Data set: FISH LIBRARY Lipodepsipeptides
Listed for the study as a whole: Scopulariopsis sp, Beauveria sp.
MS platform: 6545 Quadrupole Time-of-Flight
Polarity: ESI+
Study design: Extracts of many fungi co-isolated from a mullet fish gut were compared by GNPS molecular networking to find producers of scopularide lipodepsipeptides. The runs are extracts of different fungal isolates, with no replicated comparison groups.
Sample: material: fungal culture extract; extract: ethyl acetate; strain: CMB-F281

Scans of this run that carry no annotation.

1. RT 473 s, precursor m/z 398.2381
73.025 / 13
90.977 / 3
129.984 / 6
159.115 / 9
221.808 / 6
238.812 / 7
310.799 / 6
353.232 / 2
354.238 / 1
370.350 / 6
382.204 / 3
398.238 / 100

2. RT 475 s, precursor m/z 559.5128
135.000 / 2
288.145 / 6
402.272 / 4
457.269 / 6
459.279 / 8
471.333 / 3
513.371 / 4
514.383 / 6
515.311 / 32
516.312 / 15
517.343 / 5
525.400 / 2
542.268 / 4
556.903 / 1
559.515 / 100

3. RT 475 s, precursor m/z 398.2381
73.026 / 2
150.089 / 4
244.198 / 7
398.237 / 100

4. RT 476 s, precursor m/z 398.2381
67.015 / 14
91.052 / 4
237.145 / 4
295.194 / 3
313.179 / 3
382.202 / 8
382.234 / 1
398.240 / 100

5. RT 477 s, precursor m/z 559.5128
308.233 / 5
319.041 / 6
397.330 / 4
411.260 / 8
457.275 / 5
458.280 / 8
515.312 / 19
516.310 / 6
517.330 / 3
550.858 / 1
559.514 / 100

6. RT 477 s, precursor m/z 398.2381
114.077 / 9
129.992 / 6
258.218 / 7
398.243 / 100

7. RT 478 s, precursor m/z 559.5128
64.972 / 6
90.977 / 12
99.079 / 4
108.972 / 3
186.864 / 1
253.139 / 3
458.285 / 1
471.318 / 3
473.272 / 7
474.263 / 4
515.315 / 21
516.052 / 4
516.323 / 6
556.172 / 1
557.991 / 1
559.520 / 100

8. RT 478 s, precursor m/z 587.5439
89.050 / 11
90.978 / 5
118.981 / 2
191.144 / 3
214.961 / 1
309.329 / 7
315.169 / 7
328.185 / 2
333.821 / 2
515.241 / 3
541.412 / 3
557.510 / 3
558.090 / 4
559.069 / 7
563.223 / 3
565.381 / 4
569.007 / 4
587.544 / 100

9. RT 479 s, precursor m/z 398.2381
73.027 / 10
85.993 / 9
139.080 / 2
157.096 / 9
398.240 / 100

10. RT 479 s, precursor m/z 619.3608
81.065 / 33
306.178 / 22
352.245 / 100
515.312 / 24
527.361 / 34
534.341 / 45
564.413 / 21
573.347 / 56
573.732 / 9
574.354 / 14
574.521 / 18

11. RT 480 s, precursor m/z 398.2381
214.157 / 5
225.074 / 13
398.240 / 100
